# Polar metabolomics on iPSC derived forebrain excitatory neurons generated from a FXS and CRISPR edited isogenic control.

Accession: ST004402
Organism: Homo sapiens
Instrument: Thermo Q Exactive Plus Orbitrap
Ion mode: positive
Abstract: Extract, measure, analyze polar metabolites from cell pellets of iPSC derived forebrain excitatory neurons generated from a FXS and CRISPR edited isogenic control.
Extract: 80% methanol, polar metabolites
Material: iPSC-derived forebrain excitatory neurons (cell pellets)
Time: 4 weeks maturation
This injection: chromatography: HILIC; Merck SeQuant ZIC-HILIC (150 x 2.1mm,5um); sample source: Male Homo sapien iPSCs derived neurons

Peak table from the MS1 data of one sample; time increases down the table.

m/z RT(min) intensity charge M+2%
283.036 12.70 2.5e4 - -
163.098 12.70 2.5e4 - -
140.997 12.70 2.1e4 - -
220.097 12.70 2.0e4 - -
358.200 12.72 2.1e5 1 -
367.134 12.72 1.5e5 1 -
212.084 12.72 6.0e4 - -
194.045 12.72 3.8e4 - -
387.017 12.72 3.4e4 - -
360.032 12.72 3.1e4 - -
485.999 12.72 2.8e4 - -
479.982 12.72 2.7e4 - -
458.000 12.72 2.3e4 - -
407.054 12.72 1.9e4 - -
304.066 12.75 1.9e5 - -
169.095 12.75 1.1e5 - -
212.106 12.75 6.9e4 - -
276.071 12.75 5.9e4 - -
286.055 12.75 5.6e4 - -
212.087 12.75 4.9e4 - -
226.086 12.75 4.2e4 - -
385.072 12.75 3.4e4 - -
398.264 12.75 3.3e4 - -
401.050 12.75 2.7e4 - -
149.013 12.75 2.7e4 - -
95.061 12.77 4.0e5 - -
191.077 12.77 1.1e5 - -
289.053 12.77 3.2e4 - -
365.105 12.77 3.0e4 - -
305.018 12.80 2.7e4 - -
185.128 12.80 2.6e4 - -
289.041 12.82 3.9e4 - -
74.103 12.82 3.3e4 - -
147.065 12.82 2.7e4 - -
118.069 12.82 2.7e4 - -
231.069 12.82 2.7e4 - -
402.995 12.82 2.1e4 - -
235.180 12.82 2.0e4 - -
138.074 12.84 1.2e5 - -
173.129 12.84 3.1e4 - -
159.100 12.84 3.0e4 - -
97.084 12.84 2.8e4 - -
228.170 12.84 2.1e4 - -
236.073 12.84 2.1e4 - -
219.983 12.87 1.9e4 - -
322.965 12.87 1.8e4 - -
100.112 12.89 3.8e5 - -
120.056 12.89 2.2e4 - -
170.093 12.89 1.9e4 - -
194.122 12.89 1.5e4 - -
179.154 12.92 6.3e4 - -
118.091 12.92 5.6e4 - -
376.848 12.92 2.4e4 - -
171.157 12.92 2.3e4 - -
188.107 12.92 2.2e4 - -
120.091 12.97 3.4e4 - -
124.938 12.97 3.3e4 - -
256.890 12.97 2.6e4 - -
164.070 12.97 1.7e4 - -
100.025 12.99 3.5e4 - -
204.007 12.99 2.9e4 - -
380.857 12.99 2.7e4 - -
148.087 12.99 2.5e4 - -
94.045 12.99 2.5e4 - -
373.322 12.99 2.5e4 - -
183.168 12.99 2.2e4 - -
373.911 12.99 2.1e4 - -
458.848 12.99 2.0e4 - -
164.082 12.99 1.8e4 - -
197.129 13.01 2.4e4 - -
83.050 13.01 1.8e4 - -
244.902 13.01 1.6e4 - -
89.079 13.04 1.7e5 - -
154.097 13.04 2.9e4 - -
299.949 13.04 2.3e4 - -
138.103 13.04 2.2e4 - -
70.066 13.06 2.7e5 - -
260.010 13.06 2.8e4 - -
322.873 13.06 2.8e4 - -
142.052 13.06 2.6e4 - -
118.082 13.09 6.3e4 - -
192.102 13.09 3.1e4 - -
108.081 13.09 2.9e4 - -
316.961 13.09 2.9e4 - -
277.967 13.09 2.4e4 - -
95.061 13.11 4.1e5 - -
202.107 13.11 3.2e4 - -
186.149 13.11 2.1e4 - -
228.196 13.11 2.1e4 - -
118.099 13.11 2.0e4 - -
181.031 13.14 2.5e4 - -
242.999 13.14 2.5e4 - -
181.097 13.14 2.5e4 - -
238.180 13.14 2.4e4 - -
137.107 13.14 2.1e4 - -
115.123 13.16 2.4e5 - -
140.070 13.16 2.7e4 - -
180.138 13.16 2.5e4 - -
118.069 13.16 2.2e4 - -
212.164 13.16 2.1e4 - -
